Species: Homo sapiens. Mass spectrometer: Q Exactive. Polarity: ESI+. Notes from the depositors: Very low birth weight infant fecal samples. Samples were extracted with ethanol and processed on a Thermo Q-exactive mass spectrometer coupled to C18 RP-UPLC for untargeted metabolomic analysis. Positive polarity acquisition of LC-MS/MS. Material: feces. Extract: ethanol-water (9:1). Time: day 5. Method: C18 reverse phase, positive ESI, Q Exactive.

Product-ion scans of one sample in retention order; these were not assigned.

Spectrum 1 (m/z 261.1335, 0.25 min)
| m/z | rel. int. |
|---|---|
| 80.9481 | 100 |
| 85.0286 | 4 |
| 116.9924 | 3 |
| 124.9227 | 4 |
| 132.0656 | 3 |
| 135.0033 | 3 |
| 203.0529 | 10 |
| 219.0482 | 7 |
| 244.0671 | 2 |
| 261.1315 | 66 |

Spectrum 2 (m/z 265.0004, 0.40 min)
| m/z | rel. int. |
|---|---|
| 86.0966 | 6 |
| 104.0528 | 3 |
| 116.9634 | 6 |
| 122.0714 | 14 |
| 144.0479 | 3 |
| 146.0271 | 8 |
| 146.9742 | 4 |
| 150.0585 | 7 |
| 164.9847 | 100 |
| 165.9868 | 6 |
| 182.1180 | 3 |
| 192.0684 | 4 |
| 200.1283 | 20 |
| 218.1389 | 9 |
| 228.1233 | 7 |
| 246.1338 | 16 |
| 246.9904 | 7 |
| 265.0003 | 10 |

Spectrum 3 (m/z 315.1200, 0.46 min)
| m/z | rel. int. |
|---|---|
| 105.0336 | 17 |
| 149.0599 | 100 |
| 150.0633 | 10 |

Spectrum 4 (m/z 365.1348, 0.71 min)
| m/z | rel. int. |
|---|---|
| 85.0286 | 7 |
| 167.0704 | 14 |
| 177.0060 | 6 |
| 207.2065 | 6 |
| 219.0549 | 7 |
| 273.0648 | 9 |
| 319.7053 | 6 |
| 365.1359 | 100 |

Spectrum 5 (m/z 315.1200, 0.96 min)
| m/z | rel. int. |
|---|---|
| 105.0336 | 14 |
| 149.0599 | 100 |
| 150.0633 | 10 |

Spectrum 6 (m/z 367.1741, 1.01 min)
| m/z | rel. int. |
|---|---|
| 140.0685 | 8 |
| 183.0994 | 100 |
| 184.1028 | 11 |
| 207.0632 | 17 |

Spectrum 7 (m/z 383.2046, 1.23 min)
| m/z | rel. int. |
|---|---|
| 97.0284 | 7 |
| 136.0757 | 4 |
| 140.0681 | 18 |
| 157.0500 | 15 |
| 181.0835 | 41 |
| 182.0854 | 2 |
| 217.0707 | 4 |
| 225.1099 | 100 |
| 226.1129 | 12 |

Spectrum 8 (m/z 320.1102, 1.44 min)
| m/z | rel. int. |
|---|---|
| 249.1123 | 1 |
| 267.1226 | 1 |
| 303.1412 | 12 |
| 320.1103 | 100 |

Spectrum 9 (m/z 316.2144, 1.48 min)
| m/z | rel. int. |
|---|---|
| 58.0656 | 4 |
| 85.0648 | 4 |
| 87.0442 | 66 |
| 88.0475 | 3 |
| 89.0598 | 3 |
| 99.0442 | 2 |
| 105.0336 | 15 |
| 123.1167 | 3 |
| 131.0707 | 5 |
| 149.0599 | 100 |
| 150.0634 | 14 |
| 159.0656 | 8 |
| 175.0968 | 14 |
| 176.0913 | 9 |
| 216.1233 | 37 |
| 217.1264 | 4 |
| 263.1489 | 3 |
| 316.2115 | 40 |

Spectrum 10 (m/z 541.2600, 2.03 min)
| m/z | rel. int. |
|---|---|
| 85.0285 | 3 |
| 137.0598 | 5 |
| 140.0680 | 3 |
| 151.0399 | 3 |
| 151.0755 | 3 |
| 161.0598 | 2 |
| 163.0755 | 3 |
| 179.0705 | 2 |
| 181.0496 | 36 |
| 182.0531 | 3 |
| 189.0911 | 7 |
| 207.1015 | 3 |
| 219.1019 | 38 |
| 220.1053 | 9 |
| 234.0858 | 2 |
| 267.1569 | 3 |
| 329.0846 | 3 |
| 541.2618 | 100 |

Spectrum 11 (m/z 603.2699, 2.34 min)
| m/z | rel. int. |
|---|---|
| 85.0648 | 2 |
| 89.0598 | 3 |
| 137.0594 | 2 |
| 227.0590 | 18 |
| 245.0697 | 93 |
| 246.0731 | 9 |
| 263.0802 | 49 |
| 264.0836 | 5 |
| 268.0862 | 2 |
| 307.1515 | 2 |
| 415.1643 | 100 |
| 416.1678 | 20 |

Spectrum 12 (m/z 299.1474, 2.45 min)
| m/z | rel. int. |
|---|---|
| 59.0497 | 24 |
| 71.0495 | 23 |
| 81.0701 | 22 |
| 89.0598 | 23 |
| 95.0857 | 18 |
| 99.0441 | 21 |
| 107.0492 | 22 |
| 111.0806 | 21 |
| 127.1118 | 32 |
| 133.1013 | 31 |
| 151.1119 | 21 |
| 155.1068 | 26 |
| 161.0963 | 22 |
| 183.1017 | 19 |
| 195.1018 | 26 |
| 263.1640 | 21 |
| 265.1431 | 26 |
| 299.1467 | 100 |

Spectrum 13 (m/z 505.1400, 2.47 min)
| m/z | rel. int. |
|---|---|
| 160.9903 | 2 |
| 163.0280 | 5 |
| 179.0017 | 11 |
| 197.0122 | 41 |
| 198.0154 | 3 |
| 215.0229 | 11 |
| 249.0435 | 4 |
| 267.0538 | 71 |
| 268.0572 | 8 |
| 285.0642 | 14 |
| 295.0485 | 100 |
| 296.0518 | 12 |
| 311.0797 | 5 |
| 313.0590 | 11 |
| 459.1334 | 2 |

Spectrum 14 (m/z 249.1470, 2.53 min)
| m/z | rel. int. |
|---|---|
| 81.0701 | 5 |
| 93.0700 | 6 |
| 99.0441 | 12 |
| 107.0855 | 5 |
| 109.0648 | 10 |
| 109.1013 | 6 |
| 119.0857 | 6 |
| 121.1012 | 6 |
| 123.0803 | 5 |
| 131.0858 | 6 |
| 145.1012 | 8 |
| 161.0962 | 6 |
| 171.1170 | 7 |
| 173.0965 | 6 |
| 189.1274 | 7 |
| 191.1065 | 11 |
| 231.1382 | 9 |
| 249.1463 | 100 |

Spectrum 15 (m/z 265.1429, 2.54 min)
| m/z | rel. int. |
|---|---|
| 93.0700 | 10 |
| 95.0492 | 9 |
| 95.0857 | 10 |
| 99.0441 | 18 |
| 109.0650 | 11 |
| 119.0857 | 10 |
| 123.0806 | 9 |
| 135.0805 | 9 |
| 137.0961 | 9 |
| 145.1012 | 10 |
| 159.1171 | 10 |
| 161.0962 | 11 |
| 205.1224 | 19 |
| 223.0947 | 10 |
| 229.1233 | 10 |
| 232.0662 | 9 |
| 247.1330 | 31 |
| 265.1416 | 100 |

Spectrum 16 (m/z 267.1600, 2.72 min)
| m/z | rel. int. |
|---|---|
| 81.0701 | 37 |
| 93.0700 | 44 |
| 95.0856 | 42 |
| 99.0441 | 74 |
| 107.0856 | 47 |
| 109.0649 | 50 |
| 121.1012 | 45 |
| 123.0805 | 34 |
| 127.1119 | 34 |
| 135.0804 | 55 |
| 155.1069 | 36 |
| 163.1119 | 36 |
| 183.1018 | 54 |
| 191.1068 | 38 |
| 209.1172 | 44 |
| 231.1383 | 42 |
| 249.1485 | 67 |
| 267.1574 | 100 |

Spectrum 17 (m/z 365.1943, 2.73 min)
| m/z | rel. int. |
|---|---|
| 59.0497 | 5 |
| 81.0702 | 5 |
| 93.0700 | 5 |
| 95.0855 | 8 |
| 97.0649 | 6 |
| 99.0441 | 7 |
| 107.0856 | 6 |
| 109.0649 | 6 |
| 123.0804 | 6 |
| 125.0963 | 7 |
| 135.0804 | 5 |
| 140.0683 | 6 |
| 141.0909 | 9 |
| 149.0598 | 9 |
| 165.0910 | 5 |
| 249.1458 | 6 |
| 347.1836 | 6 |
| 365.1935 | 100 |

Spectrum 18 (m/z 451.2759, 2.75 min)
| m/z | rel. int. |
|---|---|
| 83.0857 | 9 |
| 97.1014 | 9 |
| 99.0441 | 11 |
| 107.0857 | 9 |
| 123.0804 | 9 |
| 125.0962 | 14 |
| 133.1011 | 8 |
| 175.1121 | 8 |
| 189.1121 | 9 |
| 191.1047 | 8 |
| 213.1116 | 8 |
| 227.1276 | 13 |
| 245.1377 | 9 |
| 335.1460 | 10 |
| 335.1833 | 11 |
| 343.1756 | 8 |
| 433.2608 | 8 |
| 451.2744 | 100 |

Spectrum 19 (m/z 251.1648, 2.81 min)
| m/z | rel. int. |
|---|---|
| 81.0701 | 17 |
| 93.0700 | 20 |
| 95.0857 | 17 |
| 99.0441 | 21 |
| 105.0700 | 12 |
| 107.0856 | 22 |
| 109.0649 | 12 |
| 121.1013 | 11 |
| 123.0807 | 15 |
| 125.0599 | 12 |
| 133.1013 | 15 |
| 145.1012 | 12 |
| 175.1119 | 16 |
| 191.1433 | 10 |
| 229.0750 | 11 |
| 233.1533 | 24 |
| 247.0856 | 20 |
| 251.1626 | 100 |

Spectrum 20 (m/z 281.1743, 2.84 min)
| m/z | rel. int. |
|---|---|
| 59.0497 | 37 |
| 71.0495 | 36 |
| 81.0701 | 33 |
| 93.0700 | 30 |
| 95.0856 | 42 |
| 101.0599 | 43 |
| 107.0857 | 35 |
| 109.0650 | 32 |
| 127.1119 | 73 |
| 137.0962 | 52 |
| 147.0441 | 67 |
| 155.1068 | 33 |
| 177.0912 | 41 |
| 195.1019 | 34 |
| 205.0863 | 49 |
| 245.1538 | 66 |
| 263.1642 | 79 |
| 281.1729 | 100 |

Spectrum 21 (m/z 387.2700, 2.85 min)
| m/z | rel. int. |
|---|---|
| 81.0701 | 57 |
| 89.0599 | 45 |
| 93.0700 | 49 |
| 95.0856 | 52 |
| 99.0441 | 61 |
| 107.0857 | 56 |
| 109.1013 | 46 |
| 123.0805 | 52 |
| 125.0962 | 65 |
| 149.0599 | 47 |
| 149.0962 | 42 |
| 167.1068 | 46 |
| 183.1018 | 51 |
| 209.1172 | 48 |
| 277.2159 | 58 |
| 293.1744 | 51 |
| 335.2215 | 42 |
| 351.2168 | 100 |

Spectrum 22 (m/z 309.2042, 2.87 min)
| m/z | rel. int. |
|---|---|
| 71.0495 | 36 |
| 83.0493 | 28 |
| 85.0650 | 28 |
| 95.0856 | 33 |
| 99.0441 | 100 |
| 107.0856 | 35 |
| 109.0649 | 39 |
| 123.0805 | 46 |
| 125.0962 | 48 |
| 127.0755 | 28 |
| 147.1169 | 32 |
| 163.1119 | 61 |
| 165.0912 | 40 |
| 205.1225 | 43 |
| 223.1331 | 40 |
| 273.1849 | 45 |
| 291.1946 | 90 |
| 309.2036 | 84 |

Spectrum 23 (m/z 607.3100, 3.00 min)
| m/z | rel. int. |
|---|---|
| 59.0496 | 3 |
| 107.0856 | 2 |
| 125.0963 | 4 |
| 227.1280 | 4 |
| 229.0751 | 12 |
| 241.1113 | 4 |
| 245.1381 | 3 |
| 247.0849 | 5 |
| 251.0944 | 3 |
| 269.1061 | 17 |
| 287.1154 | 4 |
| 333.1735 | 10 |
| 351.1846 | 14 |
| 369.1953 | 100 |
| 370.1983 | 16 |
| 387.2059 | 33 |
| 388.2090 | 7 |
| 607.3179 | 5 |

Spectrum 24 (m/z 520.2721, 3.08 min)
| m/z | rel. int. |
|---|---|
| 59.0496 | 59 |
| 71.0495 | 51 |
| 81.0702 | 56 |
| 93.0700 | 53 |
| 95.0491 | 67 |
| 95.0854 | 64 |
| 99.0440 | 51 |
| 107.0856 | 75 |
| 109.0648 | 51 |
| 109.1011 | 72 |
| 111.0808 | 54 |
| 117.0699 | 56 |
| 121.1011 | 60 |
| 123.0803 | 58 |
| 125.0961 | 100 |
| 133.1014 | 68 |
| 175.1116 | 69 |
| 227.1275 | 79 |

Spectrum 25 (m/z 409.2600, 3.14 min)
| m/z | rel. int. |
|---|---|
| 71.0495 | 29 |
| 81.0701 | 28 |
| 85.0650 | 33 |
| 95.0857 | 35 |
| 97.0649 | 27 |
| 99.0442 | 53 |
| 101.0599 | 32 |
| 105.0336 | 39 |
| 107.0857 | 43 |
| 109.0648 | 37 |
| 109.1013 | 27 |
| 123.0807 | 33 |
| 125.0963 | 53 |
| 127.1118 | 31 |
| 163.0754 | 61 |
| 229.0749 | 38 |
| 335.2185 | 29 |
| 409.2581 | 100 |

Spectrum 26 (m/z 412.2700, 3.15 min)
| m/z | rel. int. |
|---|---|
| 59.0496 | 59 |
| 81.0701 | 49 |
| 83.0493 | 44 |
| 85.0650 | 56 |
| 87.0441 | 52 |
| 93.0700 | 55 |
| 95.0856 | 69 |
| 99.0441 | 84 |
| 107.0856 | 84 |
| 109.0649 | 52 |
| 109.1012 | 61 |
| 121.1014 | 64 |
| 123.0803 | 56 |
| 125.0961 | 100 |
| 127.0755 | 53 |
| 127.1117 | 66 |
| 149.0599 | 45 |
| 149.0963 | 53 |

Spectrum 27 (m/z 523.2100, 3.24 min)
| m/z | rel. int. |
|---|---|
| 81.0701 | 49 |
| 93.0700 | 50 |
| 95.0492 | 50 |
| 95.0854 | 43 |
| 99.0805 | 52 |
| 107.0855 | 63 |
| 109.0650 | 45 |
| 109.1011 | 51 |
| 117.0700 | 84 |
| 125.0961 | 68 |
| 133.1012 | 48 |
| 143.1065 | 41 |
| 145.1013 | 95 |
| 159.1169 | 48 |
| 201.1277 | 42 |
| 227.1275 | 50 |
| 463.1942 | 90 |
| 523.2097 | 100 |

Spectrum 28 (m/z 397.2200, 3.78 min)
| m/z | rel. int. |
|---|---|
| 71.0496 | 13 |
| 81.0702 | 22 |
| 93.0699 | 20 |
| 95.0855 | 24 |
| 99.0441 | 33 |
| 99.0806 | 14 |
| 107.0856 | 18 |
| 109.1013 | 21 |
| 119.0856 | 15 |
| 121.1011 | 16 |
| 123.0803 | 15 |
| 125.0962 | 18 |
| 127.0755 | 14 |
| 127.1120 | 16 |
| 149.0964 | 14 |
| 209.1172 | 30 |
| 261.1093 | 18 |
| 397.2183 | 100 |

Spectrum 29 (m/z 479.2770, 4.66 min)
| m/z | rel. int. |
|---|---|
| 55.0184 | 7 |
| 57.0704 | 3 |
| 136.9999 | 76 |
| 138.0034 | 3 |
| 147.0204 | 3 |
| 175.0156 | 3 |
| 191.0104 | 16 |
| 193.0625 | 14 |
| 200.9947 | 9 |
| 219.0056 | 100 |
| 220.0090 | 7 |
| 237.0161 | 8 |
| 275.0677 | 15 |
| 293.0780 | 14 |
| 349.1414 | 23 |
| 350.1449 | 4 |
| 405.2040 | 4 |
| 423.2139 | 3 |

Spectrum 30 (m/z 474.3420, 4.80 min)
| m/z | rel. int. |
|---|---|
| 57.0704 | 9 |
| 97.0286 | 4 |
| 123.0076 | 19 |
| 141.0182 | 74 |
| 159.0290 | 49 |
| 169.0132 | 64 |
| 179.0708 | 3 |
| 187.0238 | 100 |
| 197.0077 | 3 |
| 197.0807 | 3 |
| 207.0652 | 7 |
| 215.0187 | 40 |
| 225.0760 | 10 |
| 243.0862 | 11 |
| 271.0810 | 26 |
| 281.1372 | 3 |
| 299.1479 | 5 |
| 447.3459 | 3 |

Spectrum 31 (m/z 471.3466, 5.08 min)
| m/z | rel. int. |
|---|---|
| 69.0703 | 12 |
| 81.0701 | 19 |
| 95.0856 | 30 |
| 107.0857 | 15 |
| 109.1013 | 21 |
| 121.1012 | 20 |
| 135.1167 | 12 |
| 147.1168 | 31 |
| 161.1326 | 60 |
| 191.1795 | 46 |
| 203.1794 | 12 |
| 369.3152 | 14 |
| 383.3300 | 13 |
| 411.3260 | 49 |
| 412.3289 | 20 |
| 427.3214 | 12 |
| 453.3353 | 16 |
| 471.3406 | 100 |

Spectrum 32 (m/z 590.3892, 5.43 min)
| m/z | rel. int. |
|---|---|
| 57.0705 | 5 |
| 59.0497 | 6 |
| 87.0443 | 3 |
| 89.0599 | 4 |
| 133.0861 | 5 |
| 165.0182 | 9 |
| 167.0343 | 5 |
| 183.0292 | 9 |
| 209.0081 | 15 |
| 210.0118 | 6 |
| 211.0249 | 8 |
| 237.0039 | 5 |
| 239.0181 | 6 |
| 255.0133 | 6 |
| 256.0172 | 5 |
| 257.0292 | 100 |
| 258.0321 | 8 |
| 313.0910 | 13 |

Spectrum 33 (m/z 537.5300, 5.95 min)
| m/z | rel. int. |
|---|---|
| 281.2946 | 36 |
| 282.2781 | 100 |
| 283.2828 | 17 |
| 299.3050 | 27 |
| 300.3075 | 2 |

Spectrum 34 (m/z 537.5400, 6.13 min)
| m/z | rel. int. |
|---|---|
| 60.0448 | 2 |
| 264.2680 | 5 |
| 281.2950 | 29 |
| 282.2783 | 100 |
| 283.2821 | 17 |
| 299.3052 | 24 |
| 300.3070 | 4 |
| 537.5345 | 6 |

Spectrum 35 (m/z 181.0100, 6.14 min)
| m/z | rel. int. |
|---|---|
| 57.9353 | 4 |
| 98.9613 | 10 |
| 114.9563 | 2 |
| 116.9720 | 100 |
| 117.9796 | 3 |
| 125.9723 | 5 |
| 139.9880 | 93 |
| 140.0816 | 3 |
| 140.9960 | 17 |
| 141.0660 | 3 |
| 148.9620 | 4 |
| 164.0820 | 5 |

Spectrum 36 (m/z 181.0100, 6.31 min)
| m/z | rel. int. |
|---|---|
| 57.9353 | 4 |
| 98.9613 | 9 |
| 114.9565 | 2 |
| 116.9720 | 97 |
| 117.9810 | 4 |
| 125.9723 | 5 |
| 138.1026 | 3 |
| 139.0978 | 3 |
| 139.9880 | 100 |
| 140.0820 | 4 |
| 140.9960 | 20 |
| 141.0660 | 3 |
| 148.9620 | 3 |
| 164.0819 | 5 |
| 171.9778 | 2 |

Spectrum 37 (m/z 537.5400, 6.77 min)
| m/z | rel. int. |
|---|---|
| 90.9765 | 2 |
| 147.0145 | 2 |
| 161.0960 | 2 |
| 264.2675 | 2 |
| 281.2947 | 39 |
| 282.2780 | 100 |
| 283.2824 | 24 |
| 292.7788 | 2 |
| 299.0585 | 3 |
| 299.3055 | 24 |
| 300.3070 | 4 |
| 316.1971 | 2 |
| 537.5320 | 9 |

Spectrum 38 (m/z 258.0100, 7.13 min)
| m/z | rel. int. |
|---|---|
| 80.9481 | 16 |
| 87.9771 | 100 |
| 90.9768 | 10 |
| 104.0084 | 83 |
| 105.0037 | 12 |
| 120.9872 | 2 |
| 147.0143 | 16 |
| 148.0094 | 6 |
| 155.9647 | 2 |
| 190.0201 | 24 |

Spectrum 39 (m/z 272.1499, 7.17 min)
| m/z | rel. int. |
|---|---|
| 90.9768 | 2 |
| 124.0870 | 4 |
| 135.0026 | 5 |
| 148.0864 | 2 |
| 149.0712 | 6 |
| 162.9979 | 7 |
| 230.0902 | 1 |
| 230.1402 | 50 |
| 231.1240 | 24 |
| 231.1434 | 5 |
| 232.0695 | 15 |
| 232.1261 | 1 |
| 254.2459 | 1 |
| 255.2519 | 1 |
| 272.1504 | 100 |

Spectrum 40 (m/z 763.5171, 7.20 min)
| m/z | rel. int. |
|---|---|
| 59.0609 | 35 |
| 60.0449 | 10 |
| 101.0710 | 100 |
| 102.0744 | 3 |

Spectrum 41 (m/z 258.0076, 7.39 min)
| m/z | rel. int. |
|---|---|
| 80.9481 | 9 |
| 87.9771 | 100 |
| 90.9768 | 8 |
| 104.0083 | 69 |
| 105.0037 | 11 |
| 120.9874 | 3 |
| 147.0143 | 16 |
| 148.0092 | 7 |
| 155.9648 | 3 |
| 190.0200 | 22 |

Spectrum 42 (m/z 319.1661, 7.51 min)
| m/z | rel. int. |
|---|---|
| 66.0886 | 1 |
| 69.0953 | 1 |
| 80.9480 | 3 |
| 82.9449 | 11 |
| 89.0235 | 2 |
| 90.9765 | 2 |
| 104.0984 | 1 |
| 184.8890 | 9 |
| 252.8783 | 1 |
| 319.1666 | 100 |

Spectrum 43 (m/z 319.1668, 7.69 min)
| m/z | rel. int. |
|---|---|
| 80.9479 | 1 |
| 82.9450 | 1 |
| 90.9767 | 7 |
| 107.0606 | 1 |
| 182.8947 | 2 |
| 184.8890 | 11 |
| 213.1139 | 1 |
| 221.9203 | 1 |
| 237.1132 | 1 |
| 249.9155 | 1 |
| 252.8763 | 1 |
| 278.1395 | 1 |
| 319.1665 | 100 |

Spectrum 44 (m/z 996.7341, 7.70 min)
| m/z | rel. int. |
|---|---|
| 86.0968 | 6 |
| 90.9767 | 77 |
| 119.9753 | 5 |
| 146.9818 | 6 |
| 158.9645 | 69 |
| 164.9206 | 6 |
| 216.9236 | 9 |
| 226.9518 | 100 |
| 284.0551 | 5 |
| 317.9027 | 8 |
| 337.8523 | 5 |
| 600.3015 | 6 |
| 797.7770 | 6 |

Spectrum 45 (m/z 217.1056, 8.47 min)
| m/z | rel. int. |
|---|---|
| 89.0597 | 4 |
| 111.0440 | 11 |
| 129.0547 | 4 |
| 131.0018 | 18 |
| 149.0124 | 56 |
| 155.0702 | 17 |
| 156.0743 | 3 |
| 157.0262 | 11 |
| 167.0227 | 13 |
| 173.0813 | 17 |
| 176.9725 | 9 |
| 177.0072 | 39 |
| 181.0861 | 4 |
| 183.1010 | 3 |
| 194.9436 | 19 |
| 195.0182 | 10 |
| 199.0965 | 6 |
| 217.1053 | 100 |

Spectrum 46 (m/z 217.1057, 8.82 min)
| m/z | rel. int. |
|---|---|
| 56.9652 | 3 |
| 89.0597 | 3 |
| 101.0594 | 4 |
| 111.0441 | 8 |
| 131.0015 | 18 |
| 149.0123 | 60 |
| 155.0705 | 17 |
| 157.0263 | 9 |
| 167.0233 | 12 |
| 173.0813 | 19 |
| 176.9720 | 7 |
| 177.0072 | 48 |
| 181.0865 | 3 |
| 183.1023 | 3 |
| 193.9477 | 3 |
| 194.9435 | 20 |
| 195.0175 | 10 |
| 217.1052 | 100 |
